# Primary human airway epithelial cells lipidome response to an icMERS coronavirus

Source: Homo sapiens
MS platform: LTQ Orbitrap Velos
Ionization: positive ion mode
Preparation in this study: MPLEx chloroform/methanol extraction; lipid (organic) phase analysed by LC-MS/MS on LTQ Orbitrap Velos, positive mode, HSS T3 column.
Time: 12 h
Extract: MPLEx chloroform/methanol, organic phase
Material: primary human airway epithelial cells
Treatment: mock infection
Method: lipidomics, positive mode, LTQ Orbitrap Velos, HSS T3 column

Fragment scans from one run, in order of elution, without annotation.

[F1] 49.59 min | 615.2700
Large [> 50 %]: 598.3087 | Medium [10–50 %]: 239.2563,241.3029,342.1329,597.4454 | Small [≤ 10 %]: 221.2457,340.0235,341.1086,415.4012,555.7823,596.2775,599.1307

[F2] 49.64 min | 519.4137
Large [> 50 %]: 501.4960 | Medium [10–50 %]: 265.2856,459.4325,461.4162,463.4299,483.4999,502.4168 | Small [≤ 10 %]: 254.2769,259.2724,281.1543,359.2093,387.3648,439.3488,441.5248,460.3783,475.7895,477.5367,487.4442,491.5878,493.5751,503.1407,511.5171

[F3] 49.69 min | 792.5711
Large [> 50 %]: 516.4052,733.6505,792.5660 | Medium [10–50 %]: 435.3562,437.3351,461.3091,463.3162,538.3809,607.7336,609.6069,651.6145,705.6521,707.6604,721.6853,732.6254,734.7283,749.5123,756.7673,774.6715,775.7252 | Small [≤ 10 %]: 184.0548,729.6970

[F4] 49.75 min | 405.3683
Large [> 50 %]: 293.2817 | Medium [10–50 %]: 387.3479 | Small [≤ 10 %]: 294.2795

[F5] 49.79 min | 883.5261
Large [> 50 %]: 623.6234 | Medium [10–50 %]: 282.9943,601.6479 | Small [≤ 10 %]: 641.6363

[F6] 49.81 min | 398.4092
Large [> 50 %]: 299.2320,380.4315 | Medium [10–50 %]: 199.1740,381.3925 | Small [≤ 10 %]: 128.0521,248.3098,261.3151,267.3071,278.2771,285.2951,303.3009,310.2755,321.0480,323.1995,324.3101,336.0379,338.4070,340.3630,355.3807,357.7444,363.4371,393.3639

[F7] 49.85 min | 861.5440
Large [> 50 %]: 601.6803,776.7677 | Medium [10–50 %]: 676.7694,715.5034,730.7017,741.7556,787.4908,801.7374,803.5648,842.8761,843.8066,844.7970 | Small [≤ 10 %]: 336.9547,523.3788,707.7078,733.8416,743.8477,773.6077,799.7191,817.9299,825.7535,826.4680

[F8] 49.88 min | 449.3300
Large [> 50 %]: 291.2343,431.4315 | Medium [10–50 %]: 141.1628,142.1549,289.2051,290.1813,308.3623,309.2947,389.4296,432.3312,433.1854 | Small [≤ 10 %]: 123.0963,149.1060,150.1402,207.2054,288.2320,305.3575,335.3466,375.3978,390.2684,405.4815,413.4977

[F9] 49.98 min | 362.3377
Large [> 50 %]: 345.2529 | Medium [10–50 %]: 278.0748,302.2661,305.2892,307.0629,319.0266 | Small [≤ 10 %]: 113.0406,175.1629,235.1755,236.1186,261.1932,262.1882,269.0714,288.3169,289.2852,292.3603,293.3092,301.3657,303.2420,311.3690,343.7579,346.1283

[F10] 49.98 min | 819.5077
Large [> 50 %]: 481.2283,819.5092 | Medium [10–50 %]: 124.9371,463.2183 | Small [≤ 10 %]: 142.9476,176.9918,198.9738,327.2262,339.2878,537.2543

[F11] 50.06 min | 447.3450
Large [> 50 %]: 141.0749,289.1034 | Medium [10–50 %]: 85.0811,99.1026,148.9896,307.1709 | Small [≤ 10 %]: 287.9112,391.1923,429.4276,431.1987

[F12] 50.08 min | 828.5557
Large [> 50 %]: 184.0727 | Medium [10–50 %]: 472.1774,476.3113,490.1869 | Small [≤ 10 %]: 95.0427,111.0936,124.9638,124.9996,146.9803,180.9607,199.0576,228.1627,307.9037,322.0744,336.1861,379.8839,536.8674,547.4648,551.7667,560.4946,709.4133,820.0498

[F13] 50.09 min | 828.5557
Large [> 50 %]: 476.4031,574.4385,743.5896,768.6000,810.6133 | Medium [10–50 %]: 184.0377,472.3109,600.5280,643.6414,727.6573,741.5791,744.2842,752.6896,754.3164,769.6139,805.1207,811.5969 | Small [≤ 10 %]: 674.7310,687.8256,730.8361,735.0237,801.0210

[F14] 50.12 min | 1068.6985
Large [> 50 %]: 582.6041 | Medium [10–50 %]: 564.6118,744.7301,906.8228 | Small [≤ 10 %]: 498.5312,546.6305,583.4025,730.4358,743.6553,752.3582,756.8903,906.1046,932.8491,983.6494,1004.1034,1008.6672,1050.9188,1051.5803

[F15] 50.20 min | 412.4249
Large [> 50 %]: 394.4262 | Medium [10–50 %]: 300.2620,301.1841,395.3236 | Small [≤ 10 %]: 171.0867,188.9113,295.3550,351.4036,352.3046,354.4354,370.4419,377.3295

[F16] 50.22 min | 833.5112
Large [> 50 %]: 283.0086 | Medium [10–50 %]: 551.5820,573.5516 | Small [≤ 10 %]: 265.0136,283.9192,577.3902,591.6517,648.7147,746.4475,815.6984

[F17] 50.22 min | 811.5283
Large [> 50 %]: 146.9812,543.4362,667.4272 | Medium [10–50 %]: 184.0726,207.9973,521.4543,570.4550,694.4465,726.5015,753.5192 | Small [≤ 10 %]: 100.0249,120.9651,185.0767,209.9989,236.0293,478.9875,548.4731,569.4516,604.5432,626.5244,628.5320,657.5416

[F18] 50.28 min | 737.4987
Large [> 50 %]: 596.5998 | Medium [10–50 %]: 184.0967,457.4071,595.5941,597.5741,677.5867,678.6846,679.6393,694.6666,701.7703,702.8607,719.2631,720.7057 | Small [≤ 10 %]: 550.8409,553.6060,578.7020,623.6592,639.7697,663.5168,676.5601,717.7056,720.0112

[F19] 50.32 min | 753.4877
Large [> 50 %]: 693.5951,694.5485 | Medium [10–50 %]: 569.5278,570.5366

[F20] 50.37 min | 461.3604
Large [> 50 %]: 141.1188,289.1291,303.1192 | Medium [10–50 %]: 85.0814,99.0878,155.0784,307.2075,321.1996 | Small [≤ 10 %]: 83.0941,97.1120,113.0643,149.0742,443.4337

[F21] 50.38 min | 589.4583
Large [> 50 %]: 531.4529 | Medium [10–50 %]: 253.2901,327.3832,339.3188,353.4160,529.5991,571.6102 | Small [≤ 10 %]: 123.0343,247.1975,251.3010,263.2597,265.3013,277.3257,311.2853,487.5063,515.5708,532.7857,543.4971,545.4680,547.5818,570.7972,572.5470

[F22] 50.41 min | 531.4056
Large [> 50 %]: 345.2332 | Medium [10–50 %]: 273.1759,291.1851,513.4053 | Small [≤ 10 %]: 111.0637,125.0920,167.1336,185.1552,273.8438,475.3692

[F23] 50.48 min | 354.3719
Large [> 50 %]: 103.0618,175.0934 | Medium [10–50 %]: 337.2798

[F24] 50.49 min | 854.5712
Large [> 50 %]: 767.6462,836.7625,837.7148 | Medium [10–50 %]: 287.0102,669.5872,752.6193,753.7438,769.0538,769.7581,778.5417,794.0289,794.7867,795.9258,811.5151,817.6841,835.9213,838.6888 | Small [≤ 10 %]: 601.4614,694.4058,733.8159,780.8221,824.1293

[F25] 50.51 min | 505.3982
Large [> 50 %]: 487.4865 | Medium [10–50 %]: 283.0498,445.4461,447.3998,488.3853,497.0472 | Small [≤ 10 %]: 174.0924,237.1268,267.1284,282.1646,364.4373,415.2763,417.2225,435.3393,446.3807,449.3721,459.5443,461.4905,463.2996,469.2056,469.9387,475.8637

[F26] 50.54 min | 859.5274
Large [> 50 %]: 282.9921 | Medium [10–50 %]: 577.5871,599.5834 | Small [≤ 10 %]: 265.0197,283.7232,617.6295

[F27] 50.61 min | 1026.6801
Large [> 50 %]: 1008.8135 | Medium [10–50 %]: 520.5625,521.5242,522.6472,864.5316 | Small [≤ 10 %]: 504.7506,539.6158,540.5270,683.7519,684.7040,846.0450,846.8815,863.0656,906.8307,1008.1975,1009.5341

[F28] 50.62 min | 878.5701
Large [> 50 %]: 860.7693,861.7365 | Medium [10–50 %]: 301.1641,339.3767,405.4760,513.5851,536.9281,548.5261,559.5458,575.6406,580.7323,614.5422,635.6420,637.3680,679.5792,717.4186,735.6285,766.7090,793.5623,819.6787,820.8743,860.0898

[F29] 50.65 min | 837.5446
Large [> 50 %]: 652.6904,752.7777,819.7816 | Medium [10–50 %]: 207.9218,367.3858,477.4995,481.3181,499.2612,577.5912,647.8844,648.8099,695.6898,696.6887,707.6854,763.3966,778.9574,779.7419,802.5612,820.7859 | Small [≤ 10 %]: 461.2907,498.3860,615.5569

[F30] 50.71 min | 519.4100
Large [> 50 %]: 501.5974 | Medium [10–50 %]: 461.2530,483.5319,502.5321 | Small [≤ 10 %]: 207.2341,221.1735,222.1390,223.2257,235.1324,281.2062,340.3038,357.3075,373.6800,377.3581,431.1346,432.4743,435.0023,459.5609,462.6934,484.3094,503.2121,511.1601
